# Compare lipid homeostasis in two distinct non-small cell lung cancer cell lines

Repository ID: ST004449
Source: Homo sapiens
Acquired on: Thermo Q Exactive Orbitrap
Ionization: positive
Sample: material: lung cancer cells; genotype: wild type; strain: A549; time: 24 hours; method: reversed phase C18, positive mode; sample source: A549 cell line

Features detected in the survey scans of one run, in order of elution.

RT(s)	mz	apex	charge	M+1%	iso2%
891	857.699	4.4e5	-	-	-
891	668.653	3.9e5	1	45	-
891	856.662	3.7e5	1	62	72
892	947.911	1.7e6	1	71	21
892	851.700	9.8e5	1	55	-
892	690.628	6.1e5	1	51	108
892	656.657	5.0e5	-	-	-
892	694.641	4.7e5	1	53	88
892	835.735	2.8e5	-	-	-
892	826.698	2.4e5	-	-	-
893	648.629	1.2e6	1	47	-
893	650.636	9.5e5	1	42	90
893	660.669	8.8e5	1	55	91
893	654.650	7.4e5	1	41	-
893	688.620	7.1e5	1	49	-
893	658.663	6.7e5	1	61	-
893	664.683	5.9e5	1	42	74
893	700.660	5.3e5	1	49	95
893	698.657	5.3e5	-	-	-
893	704.675	3.7e5	1	50	77
893	657.660	3.6e5	-	-	-
893	838.712	2.8e5	-	-	-
893	668.695	2.8e5	1	47	-
893	672.709	2.5e5	-	-	-
894	989.862	1.5e6	1	71	21
894	878.708	7.9e5	-	-	-
894	844.735	7.5e5	1	40	-
894	1040.969	5.5e5	1	73	27
894	1026.930	4.4e5	1	61	-
894	885.742	4.2e5	1	70	-
894	666.637	2.7e5	-	-	-
895	1499.412	2.6e6	1	119	95
895	1498.411	1.7e6	-	-	-
895	660.614	1.3e6	-	-	-
895	672.623	2.4e5	-	-	-
896	618.618	6.9e5	1	49	45
896	658.611	6.6e5	1	40	-
896	662.621	3.1e5	-	-	-
896	636.628	2.9e5	1	59	51
896	622.630	2.5e5	1	51	-
897	671.618	3.1e5	-	-	-
897	674.568	2.6e5	1	45	92
898	896.712	6.3e5	1	74	64
898	899.718	4.6e5	1	90	90
898	903.734	3.2e5	1	54	57
904	1246.164	4.0e5	1	86	38
904	927.734	3.4e5	1	63	67
904	816.647	2.3e5	1	61	53
905	1266.132	2.5e6	1	100	42
905	665.569	1.2e6	-	-	-
905	381.297	8.0e5	-	-	-
905	923.722	5.0e5	1	83	93
905	1288.114	4.1e5	1	85	43
905	920.711	3.4e5	1	68	79
905	432.885	2.3e5	-	-	-
906	786.637	5.7e5	1	51	16
906	605.623	3.1e5	1	52	-
906	790.692	2.3e5	1	51	-
907	847.294	2.9e5	1	74	44
907	791.502	2.6e5	1	43	-
907	680.587	2.5e5	-	-	-
908	846.292	3.3e5	-	-	-
911	870.739	2.4e5	1	62	84
912	904.836	2.8e5	1	59	-
913	767.444	3.5e5	1	40	-
914	862.714	3.5e5	1	65	-
914	886.786	3.1e5	-	-	-
914	895.717	2.3e5	-	-	-
916	745.632	2.7e5	1	51	-
916	828.681	2.2e5	-	-	-
917	497.381	1.1e6	-	-	-
917	740.675	7.2e5	1	63	13
917	995.911	3.1e5	1	73	-
919	712.680	3.8e5	1	48	-
920	858.702	2.8e5	1	53	-
923	547.471	2.4e5	-	-	-
923	847.745	5.1e5	-	-	-
924	865.713	1.2e6	1	53	-
924	853.765	3.3e5	1	51	-
924	851.755	2.9e5	1	64	-
924	849.749	2.9e5	-	-	-
924	855.776	2.5e5	-	-	-
924	1395.930	2.4e5	1	68	-
925	857.780	2.5e5	1	61	76
927	674.725	5.0e5	1	67	109
927	711.701	2.6e5	-	-	-
928	642.667	3.3e6	1	56	-
928	648.687	3.2e6	1	47	67
928	676.639	3.0e6	1	43	78
928	672.626	2.9e6	1	55	103
928	684.666	2.7e6	1	55	102
928	640.660	2.7e6	1	52	-
928	682.658	2.6e6	1	59	-
928	688.679	2.3e6	1	45	73
928	650.644	2.0e6	1	58	96
928	654.658	2.0e6	1	46	82
928	662.684	1.9e6	1	51	105
928	680.653	1.9e6	-	-	-
928	681.652	1.8e6	-	-	-
928	660.678	1.6e6	1	58	-
928	666.698	1.6e6	1	49	70
928	652.700	1.3e6	1	52	86
928	658.671	1.2e6	1	56	-
928	1063.302	1.2e6	2	198	-
928	692.693	1.1e6	1	52	78
928	656.713	9.8e5	1	55	84
928	696.707	7.5e5	1	49	88
928	670.711	7.3e5	1	56	92
928	660.726	6.4e5	1	40	45
928	830.698	4.8e5	1	71	-
928	700.720	4.2e5	1	42	62
928	357.146	4.1e5	-	-	-
928	371.219	3.9e5	-	-	-
928	2111.572	3.4e5	1	98	81
928	355.069	3.2e5	-	-	-
928	668.624	3.1e5	-	-	-
928	643.586	2.9e5	-	-	-
928	678.738	2.7e5	-	-	-
928	283.069	2.6e5	-	-	-
928	371.101	2.5e5	-	-	-
928	721.733	2.4e5	1	69	105
929	556.530	2.7e5	1	39	-
930	385.234	1.4e6	-	-	-
932	980.278	1.1e6	1	89	88
932	661.537	5.2e5	-	-	-
933	656.582	1.4e6	1	42	-
933	808.739	9.6e5	1	60	-
933	699.649	4.3e5	-	-	-
933	698.642	3.0e5	-	-	-
933	578.600	2.5e5	-	-	-
933	568.565	2.4e5	-	-	-
934	834.677	6.5e5	1	80	63
934	837.688	4.0e5	1	59	54
934	700.650	3.9e5	1	44	54
934	852.646	3.9e5	1	66	64
934	658.648	2.9e5	1	51	76
934	851.710	2.8e5	1	66	-
935	830.664	1.1e6	1	65	62
935	549.464	3.1e5	-	-	-
935	846.695	2.7e5	-	-	-
935	662.541	2.3e5	-	-	-
937	778.692	4.2e5	1	46	-
937	881.521	5.4e5	-	-	-
937	1399.965	3.0e5	1	86	-
937	1422.949	2.9e5	1	52	-
939	625.575	4.7e5	1	54	-
939	814.697	2.3e5	-	-	-
940	663.532	1.1e6	1	42	12
940	729.561	5.6e5	1	43	-
940	882.523	5.0e5	1	41	-
940	1421.946	3.1e5	-	-	-
940	705.517	2.6e5	-	-	-
940	856.681	2.4e5	-	-	-
941	658.603	2.8e5	1	61	-
942	329.157	3.1e5	-	-	-
944	1431.388	5.0e5	1	33	-
944	885.754	3.5e5	-	-	-
944	535.544	3.7e5	1	47	-
944	888.763	2.7e5	-	-	-
945	1276.353	2.5e5	1	105	-
945	915.774	2.3e5	-	-	-
946	1424.391	3.5e6	1	139	-
946	802.388	1.8e6	1	43	17
946	386.238	3.8e5	-	-	-
946	889.767	3.5e5	1	64	66
946	894.691	3.1e5	1	50	62
946	897.702	2.6e5	-	-	-
946	1250.136	2.4e5	1	75	-
947	366.108	2.1e6	-	-	-
947	906.760	1.6e6	-	-	-
947	872.710	1.0e6	1	61	-
947	875.722	9.4e5	1	77	87
947	868.418	6.8e5	1	45	-
947	881.744	5.6e5	1	73	74
947	951.884	5.4e5	1	62	-
947	887.758	3.4e5	-	-	-
947	441.297	3.2e5	-	-	-
947	886.753	3.0e5	-	-	-
948	357.318	6.3e5	-	-	-
948	921.733	3.0e5	1	77	-
948	797.796	2.2e5	1	57	97
949	914.774	4.4e5	-	-	-
950	903.811	2.9e5	1	49	-
951	905.756	2.5e6	-	-	-
951	647.458	7.0e5	1	43	-
951	726.696	2.3e5	-	-	-
951	908.763	3.2e5	-	-	-
951	923.719	2.8e5	-	-	-
953	898.727	8.2e5	1	61	58
953	913.771	4.6e5	-	-	-
953	652.661	3.3e5	1	56	64
953	664.700	2.9e5	1	48	85
953	942.822	2.7e5	-	-	-
953	445.277	2.4e5	-	-	-
953	845.745	2.4e5	-	-	-
954	901.738	8.1e5	1	88	99
954	907.762	7.3e5	-	-	-
954	995.911	2.9e5	1	76	-
954	920.708	2.7e5	-	-	-
954	674.641	2.3e5	-	-	-
955	696.686	4.0e5	1	47	-
955	924.722	2.2e5	-	-	-
958	1425.981	2.5e5	-	-	-
958	1447.963	2.2e5	1	88	-
960	921.312	2.2e5	1	73	-
961	561.560	5.1e5	1	41	-
961	583.542	2.3e5	1	46	-
962	666.658	2.5e5	1	36	-
963	646.650	3.1e5	1	51	101
963	688.649	2.4e5	1	57	49
965	926.740	3.1e5	-	-	-
966	766.692	1.1e6	1	53	-
966	925.735	2.9e5	-	-	-
966	924.733	2.2e5	-	-	-
967	771.647	3.9e5	1	60	-
967	927.743	3.1e5	1	66	83
967	922.726	2.4e5	-	-	-
967	931.756	2.3e5	1	58	47
969	754.691	4.8e5	1	52	-
970	679.585	4.3e5	-	-	-
971	867.741	1.5e6	1	57	-
971	883.714	2.4e5	-	-	-
972	666.572	6.3e5	-	-	-
972	411.326	3.2e5	-	-	-
972	864.793	8.4e5	-	-	-
972	953.765	3.2e5	-	-	-
975	866.791	8.7e5	1	53	19
975	578.513	6.0e5	1	30	-
976	863.789	2.3e6	-	-	-
976	845.699	1.5e6	-	-	-
976	575.503	1.3e6	-	-	-
976	1401.981	6.5e5	1	73	33
976	911.728	5.6e5	1	61	22
976	869.748	3.4e5	1	35	-
976	1411.010	2.4e5	1	74	49
977	1423.962	5.9e5	1	88	51
977	865.797	3.1e5	-	-	-
979	551.503	1.3e6	1	37	8
979	846.702	8.0e5	1	42	-
979	576.506	5.4e5	-	-	-
979	523.472	2.5e5	-	-	-
979	1445.944	2.3e5	1	76	-
979	796.739	1.8e6	1	55	16
979	329.242	3.7e5	-	-	-
980	801.694	6.5e5	1	57	17
980	371.162	4.2e5	-	-	-
980	954.767	2.8e5	-	-	-
985	1054.297	8.3e5	1	85	93
986	740.712	2.9e5	1	59	-
987	301.211	3.4e5	-	-	-
990	643.585	2.7e5	-	-	-
991	699.601	5.0e5	1	40	-
992	1459.008	3.3e5	1	72	45
993	834.754	4.8e5	1	61	-
993	604.529	4.7e5	1	35	18
993	727.566	4.0e5	1	50	-
993	1437.027	3.0e5	1	77	49
993	749.548	3.0e5	1	54	-
994	578.513	4.5e5	1	37	-
995	601.520	8.9e5	1	42	-
997	1427.996	5.9e5	1	93	45
997	1449.978	5.6e5	1	83	49
997	657.601	4.9e5	-	-	-
997	754.692	4.4e5	1	50	-
997	349.258	3.8e5	-	-	-
997	549.560	2.6e5	-	-	-
1000	672.705	2.8e5	-	-	-
1001	307.211	2.8e5	-	-	-
1001	321.227	3.7e5	-	-	-
1001	662.671	2.5e5	1	60	96
1001	714.704	2.3e5	1	48	69
1001	666.685	2.3e5	1	53	95
1002	700.655	4.2e5	1	25	-
1002	660.663	3.1e5	1	60	-
1002	674.712	2.6e5	1	37	79
1007	498.384	4.1e5	-	-	-
1007	423.063	3.4e5	-	-	-
1007	858.695	3.3e5	1	59	42
1007	343.209	2.4e5	-	-	-
1008	584.561	5.4e5	1	38	-
1008	589.517	4.4e5	1	41	-
1010	684.613	1.2e6	-	-	-
1010	689.569	4.0e5	1	48	-
1011	397.310	3.5e5	-	-	-
1011	881.750	2.7e5	1	64	65
1011	876.839	2.7e5	1	60	-
1012	874.725	2.9e5	-	-	-
1014	604.529	4.6e5	1	36	-
1014	888.803	4.1e5	-	-	-
1014	1174.331	3.0e5	-	-	-
1014	1178.823	2.8e5	1	41	-
1014	937.861	2.3e5	-	-	-
1016	839.789	5.0e5	-	-	-
1016	619.639	2.3e5	-	-	-
1017	1174.831	6.5e5	2	161	-
1017	785.662	2.7e5	1	48	-
1018	792.707	9.5e5	1	59	23
1018	797.663	3.9e5	1	52	25
1018	1454.010	2.7e5	1	92	40
1020	479.482	3.3e5	1	31	-
1021	768.707	2.3e5	-	-	-
1021	780.707	7.1e5	1	53	21
1023	370.354	2.6e5	-	-	-
1025	905.758	7.0e5	1	73	-
1025	909.772	3.2e5	1	64	57
1026	900.741	6.0e5	1	59	-
1026	903.751	5.5e5	-	-	-
1027	710.629	2.6e5	1	53	-
1028	369.351	8.7e5	-	-	-
1028	830.419	5.4e5	1	48	20
1028	907.766	4.9e5	1	60	-
1028	904.755	4.1e5	-	-	-
1028	902.749	3.1e5	-	-	-
1028	889.807	2.7e5	1	39	-
1028	578.513	2.4e5	-	-	-
1033	1140.819	6.6e5	1	39	-
1033	822.754	6.1e5	-	-	-
1033	724.718	2.9e5	1	56	-
1034	1141.318	4.4e5	1	43	-
1034	505.497	4.2e5	1	40	-
1036	1140.320	9.3e5	-	-	-
1036	1137.322	4.1e5	2	216	-
1036	827.710	2.9e5	-	-	-
1037	855.741	1.8e6	1	59	-
1037	823.758	3.5e5	-	-	-
1037	329.193	4.8e5	-	-	-
1039	268.998	1.2e6	1	8	-
1039	360.150	4.2e5	-	-	-
1039	857.749	3.8e5	1	30	-
1043	367.110	4.4e5	-	-	-
1044	871.715	3.8e5	-	-	-
1045	872.718	2.6e5	-	-	-
1049	381.079	4.4e5	-	-	-
1049	228.983	2.5e5	-	-	-
1050	226.988	3.2e5	-	-	-
1052	306.851	8.3e5	-	-	-
1052	448.783	2.3e5	-	-	-
1052	426.801	4.0e5	-	-	-
1052	485.054	3.1e5	1	14	-
1052	546.750	2.9e5	-	-	-
1053	666.699	2.3e5	-	-	-
1056	1006.563	4.4e5	-	-	-
1056	886.613	3.2e5	-	-	-
1056	622.735	1.2e6	1	7	23
1057	404.819	2.9e6	-	-	-
1057	502.786	1.5e6	1	4	18
1057	239.106	1.0e6	1	9	4
1057	617.780	2.6e5	-	-	-
1057	384.832	2.5e5	-	-	-
1057	524.768	2.3e6	-	-	-
1057	382.837	2.0e6	-	-	-
1057	262.888	1.9e6	-	-	-
1057	764.667	1.8e6	1	11	27
1057	284.869	1.7e6	-	-	-
1057	644.717	1.7e6	1	11	22
1057	540.742	4.1e5	-	-	-
1057	526.763	3.8e5	-	-	-
1057	406.814	3.6e5	-	-	-
1057	758.657	3.3e5	-	-	-
1057	660.691	3.2e5	-	-	-
1057	704.692	2.6e5	1	60	-
1057	638.708	2.5e5	-	-	-
1057	584.743	2.5e5	1	50	-
1057	398.812	2.4e5	-	-	-
1057	786.649	2.3e5	-	-	-
1058	742.685	1.1e6	1	7	28
1058	884.616	9.0e5	-	-	-
1058	737.729	2.4e5	-	-	-
1058	982.584	6.4e5	-	-	-
1058	293.097	3.3e5	-	-	-
1058	862.634	3.0e5	-	-	-
1058	984.581	2.5e5	-	-	-
1058	801.596	2.5e5	-	-	-
1058	420.793	3.9e5	-	-	-
1058	998.555	2.6e5	-	-	-
1059	1004.566	1.1e6	-	-	-
1059	762.528	8.4e5	1	48	22
1059	518.761	2.7e5	-	-	-
1059	977.628	2.7e5	-	-	-
1059	803.602	2.7e5	1	64	73
1059	900.589	2.5e5	-	-	-
1059	802.596	2.3e5	-	-	-
1060	793.569	1.2e6	1	45	36
1060	1020.539	3.3e5	-	-	-
1060	800.592	2.3e5	-	-	-
1060	790.559	2.9e6	1	52	26
1060	812.542	9.4e5	1	49	-
1060	788.544	6.1e5	1	47	-
1060	815.554	4.4e5	1	49	-
1060	1126.513	4.0e5	-	-	-
1060	814.555	4.0e5	-	-	-
1060	605.550	3.6e5	1	44	22
1060	765.538	3.4e5	1	51	38
1061	1124.516	8.2e5	-	-	-
1061	1244.465	5.5e5	-	-	-
1061	780.640	4.6e5	-	-	-
1061	1364.415	3.6e5	-	-	-
1061	1246.463	3.3e5	-	-	-
1061	758.541	3.0e5	1	44	15
1061	1140.489	2.9e5	-	-	-
